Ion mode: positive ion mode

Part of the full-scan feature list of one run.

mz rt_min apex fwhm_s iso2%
385.096 14.82 1.6e4 18 -
482.097 14.82 1.5e4 8 -
559.000 14.82 1.4e4 10 -
482.083 14.87 3.1e4 13 -
482.075 14.87 2.8e4 10 -
465.063 14.87 2.4e4 10 -
249.206 14.87 2.3e4 13 -
560.009 14.87 1.7e4 14 -
484.085 14.87 1.7e4 10 -
1102.624 14.87 7.9e3 19 -
294.263 14.90 1.0e4 16 -
304.642 14.93 1.0e4 19 -
224.011 14.93 8.8e3 14 -
195.087 14.96 1.5e4 19 -
391.284 14.96 1.3e4 22 -
198.185 15.00 1.4e4 15 -
143.117 15.00 7.9e3 17 -
536.178 15.03 1.2e4 9 -
282.279 15.06 8.4e3 13 -
346.095 15.11 3.3e4 8 -
469.340 15.11 8.8e3 24 -
189.019 15.11 6.8e3 24 -
220.117 15.13 2.4e4 10 -
220.114 15.13 1.6e4 10 -
143.118 15.13 9.0e3 13 -
355.081 15.16 2.3e4 8 -
810.436 15.16 1.4e4 207 -
223.627 15.16 7.5e3 21 -
609.234 15.16 5.5e3 23 -
746.234 15.22 2.3e4 9 -
224.185 15.22 1.8e4 41 -
294.264 15.22 1.3e4 30 -
1125.683 15.22 1.1e4 36 -
223.628 15.22 8.0e3 18 -
304.646 15.22 6.8e3 27 -
377.046 15.24 5.7e3 13 -
551.853 15.27 1.4e4 20 -
405.447 15.27 9.9e3 61 -
274.006 15.27 8.7e3 37 -
1139.650 15.32 1.3e4 65 -
198.185 15.32 1.2e4 30 -
611.264 15.32 7.0e3 30 -
207.159 15.35 8.9e3 17 -
223.630 15.35 8.4e3 19 -
346.094 15.39 1.7e4 8 -
382.029 15.39 1.7e4 37 -
610.305 15.39 7.9e3 97 -
189.017 15.42 7.7e3 29 -
188.016 15.48 1.6e4 94 -
324.207 15.48 1.1e4 50 -
304.646 15.48 7.0e3 31 -
172.132 15.48 6.2e3 55 -
540.592 15.48 5.2e3 21 -
405.201 15.53 7.4e3 31 -
380.037 15.57 1.0e4 19 -
239.212 15.57 8.3e3 15 -
1102.620 15.57 6.7e3 34 -
249.206 15.60 1.6e4 29 -
223.628 15.60 9.6e3 25 -
143.118 15.60 6.3e3 15 -
158.081 15.63 8.1e3 13 -
304.636 15.69 1.1e4 100 -
834.406 15.69 9.5e3 39 -
223.624 15.69 7.7e3 49 -
541.280 15.73 1.3e4 31 -
405.196 15.73 1.1e4 133 -
294.263 15.78 1.2e4 18 -
324.206 15.78 8.7e3 16 -
249.201 15.78 5.9e3 23 -
224.011 15.81 7.5e3 8 -
811.902 15.84 1.1e4 18 -
405.208 15.84 7.8e3 81 -
382.029 15.87 1.4e4 10 -
199.029 15.87 1.1e4 86 -
309.997 15.87 9.2e3 10 -
188.021 15.87 8.1e3 38 -
381.035 15.90 2.3e4 16 -
284.206 15.90 2.1e4 6 -
172.133 15.90 7.3e3 42 -
324.207 15.97 9.9e3 18 -
811.877 15.97 8.8e3 81 -
198.185 16.01 1.5e4 33 -
188.019 16.05 1.6e4 43 -
551.852 16.05 1.4e4 25 -
391.284 16.05 1.3e4 63 -
236.185 16.05 7.3e3 29 -
611.277 16.05 6.8e3 19 -
117.590 16.05 6.3e3 19 -
392.148 16.08 2.1e4 12 -
1147.755 16.08 1.9e4 82 -
195.087 16.08 1.6e4 23 -
224.012 16.08 8.9e3 20 -
612.288 16.08 8.7e3 22 -
559.363 16.11 9.3e3 12 -
117.589 16.11 7.6e3 97 -
469.340 16.11 5.7e3 43 -
469.353 16.14 3.9e4 47 -
381.035 16.14 2.0e4 17 -
249.206 16.14 1.8e4 32 -
198.185 16.14 1.5e4 27 -
